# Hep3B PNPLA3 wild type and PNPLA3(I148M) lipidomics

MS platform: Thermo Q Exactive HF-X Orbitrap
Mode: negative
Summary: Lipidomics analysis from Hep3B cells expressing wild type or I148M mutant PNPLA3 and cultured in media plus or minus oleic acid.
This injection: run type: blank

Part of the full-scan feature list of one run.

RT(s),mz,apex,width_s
1418,674.9347,5.9e4,24
1418,640.9122,4.7e4,28
1421,709.6465,2.8e5,228
1421,454.4350,1.1e5,231
1422,242.9946,4.9e4,19
1422,678.5474,4.2e4,109
1422,653.6094,3.9e4,25
1425,659.4544,4.1e4,49
1426,312.1722,3.9e4,81
1427,597.5469,7.6e4,11
1427,514.4546,5.7e4,130
1427,621.4754,5.0e4,135
1429,455.4108,8.4e4,223
1429,525.4710,5.9e4,98
1429,486.4231,5.8e4,24
1429,761.6050,5.2e4,26
1429,249.0336,4.8e4,27
1429,1097.8611,4.1e4,30
1429,527.4671,6.2e5,266
1429,216.9807,6.5e4,57
1429,412.3881,4.2e4,29
1429,582.8804,4.1e4,56
1430,711.6546,4.1e4,47
1430,742.9226,3.9e4,4
1432,555.4990,4.3e5,280
1433,748.6192,8.6e4,205
1434,513.4520,1.4e5,240
1435,812.5858,5.3e4,60
1436,640.5962,1.1e5,53
1436,248.9451,5.3e4,11
1436,622.6231,4.5e4,92
1437,481.4628,3.1e5,297
1437,214.4310,7.4e4,8
1437,723.6270,3.9e4,55
1438,499.4357,4.1e5,251
1438,770.5748,7.5e4,174
1438,571.4764,5.1e4,53
1439,583.5309,3.3e5,273
1440,539.5052,5.0e4,12
1441,248.9725,1.5e5,23
1441,567.5369,4.4e4,20
1441,717.6121,4.2e4,32
1441,779.7483,3.9e4,75
1442,608.6076,4.0e4,63
1443,703.5909,5.3e4,82
1444,214.4282,7.7e4,7
1444,401.9255,4.1e4,49
1445,714.8449,4.2e4,34
1446,295.9515,4.4e4,51
1447,503.8819,4.1e4,26
1449,813.5983,1.0e6,493
1449,701.5845,3.3e5,255
1449,411.3845,1.3e5,225
1449,457.3885,1.0e5,229
1449,470.9723,7.3e4,57
1449,271.2282,4.1e4,35
1450,249.0324,4.4e4,27
1451,510.4975,9.5e4,224
1452,612.5653,1.2e5,255
1452,426.4038,8.2e4,148
1452,329.2334,4.5e4,160
1453,214.4314,7.7e4,12
1453,296.8930,4.7e4,87
1453,740.8477,4.0e4,20
1456,685.5061,6.1e4,232
1458,1141.8438,4.8e4,96
1460,529.4716,5.2e4,14
1460,440.4193,8.2e4,89
1460,203.9286,5.3e4,7
1460,553.5024,4.6e4,72
1460,1142.8459,4.0e4,36
1461,273.9807,5.5e4,17
1462,453.4315,2.7e5,258
1462,653.6089,4.5e4,15
1462,764.6080,4.2e4,42
1465,214.4300,7.7e4,27
1465,557.5034,5.3e4,42
1465,465.4314,4.1e4,79
1466,495.4786,2.5e5,268
1466,599.5080,4.7e4,152
1466,407.1690,4.2e4,126
1466,792.8608,3.9e4,35
1467,248.9724,1.6e5,9
1467,513.4336,6.2e4,50
1467,315.2541,4.4e4,85
1470,528.4703,2.5e5,228
1470,248.8882,4.6e4,30
1470,497.4584,3.8e4,39
1471,248.9725,1.5e5,4
1471,326.1877,4.3e4,23
1471,741.5699,4.2e4,58
1471,570.5182,3.9e4,52
1472,815.6045,1.6e5,408
1472,458.3917,4.0e4,84
1473,811.5825,9.2e4,209
1473,569.4949,4.3e4,13
1473,299.9799,4.2e4,54
1474,456.4143,4.5e4,34
1475,485.4200,1.4e5,224
1475,242.9946,4.7e4,17
1475,244.9006,1.9e5,234
1478,383.3533,5.8e4,235
1478,1013.8779,4.7e4,19
1479,248.9725,1.6e5,31
1480,825.6328,4.2e4,77
1481,691.6974,4.8e4,4
1481,688.9576,4.1e4,48
1481,638.5936,4.0e4,28
1482,839.6189,1.2e5,75
1483,1097.8601,4.1e4,41
1483,859.5881,4.2e5,614
1484,659.4542,4.0e4,25
1484,364.8801,3.8e4,37
1485,499.4182,4.6e4,170
1487,629.4434,5.8e4,36
1489,793.6295,2.7e5,462
1490,814.6016,5.3e5,497
1490,777.6344,1.2e5,86
1490,861.5928,9.9e4,127
1490,510.8816,6.2e4,18
1490,484.4459,5.8e4,12
1490,713.5380,5.7e4,55
1490,774.6444,3.9e4,44
1490,249.0322,4.2e4,43
1490,1008.9018,4.0e4,65
1491,650.5165,4.1e4,13
1491,686.5923,3.9e4,63
1493,471.3874,4.6e4,15
1494,212.9105,5.2e5,391
1494,794.6328,1.5e5,389
1494,716.6169,5.1e4,22
1495,248.8901,4.1e4,26
1496,214.4318,8.3e4,8
1496,297.0595,4.6e4,5
1497,214.4343,7.7e4,20
1498,727.6484,9.2e4,115
1498,840.6221,6.3e4,48
1498,860.5908,2.9e5,278
1498,300.9199,4.1e4,16
1499,1079.8587,4.4e4,121
1500,232.9304,1.6e5,59
1500,845.5983,6.6e4,5
1500,815.5635,4.9e4,170
1501,236.9301,3.4e5,5
1501,204.9400,2.5e5,12
1501,233.9304,2.4e5,43
1501,234.9293,1.9e5,6
1501,238.9320,1.6e5,6
1501,230.9314,1.6e5,6
1501,202.9392,1.6e5,5
1501,203.9406,1.0e5,6
1501,436.9490,1.0e5,5
1501,206.9421,9.9e4,7
1501,572.9245,7.2e4,15
1501,216.9807,6.3e4,11
1501,229.0900,5.5e4,11
1501,640.9119,4.9e4,12
1501,708.8992,4.4e4,7
1502,316.9479,2.1e6,5
1502,452.9229,8.3e5,5
1502,588.8978,4.2e5,4
1502,656.8858,2.5e5,4
1502,724.8733,1.9e5,4
1502,300.9755,1.8e5,459
1502,288.1400,1.7e5,9
1502,435.8941,1.2e5,7
1502,672.8598,1.2e5,5
1502,792.8607,1.1e5,4
1502,740.8475,1.0e5,5
1502,439.8883,8.8e4,5
1502,634.8918,7.9e4,5
1502,371.9010,7.9e4,6
1502,718.8550,7.6e4,5
1502,786.8436,5.6e4,5
1502,260.0358,3.9e4,19
1503,310.9312,6.7e5,6
1503,294.9534,6.2e5,5
1503,378.9184,5.3e5,5
1503,362.9411,4.7e5,5
1503,332.9219,4.4e5,4
1503,264.9345,3.9e5,4
1503,299.9191,3.4e5,261
1503,400.9094,3.2e5,5
1503,468.8966,2.9e5,5
1503,430.9284,2.8e5,5
1503,446.9057,2.7e5,5
1503,514.8929,2.4e5,5
1503,536.8843,2.3e5,5
1503,367.9067,2.3e5,9
1503,604.8720,2.0e5,5
1503,582.8802,1.8e5,5
1503,498.9163,1.7e5,5
1503,566.9036,1.3e5,5
1503,650.8678,1.2e5,5
1503,394.8920,9.8e4,5
1503,530.8666,8.3e4,4
1503,462.8801,8.3e4,5
1503,336.9417,7.6e4,5
1503,274.0879,7.0e4,11
1503,268.9543,6.6e4,5
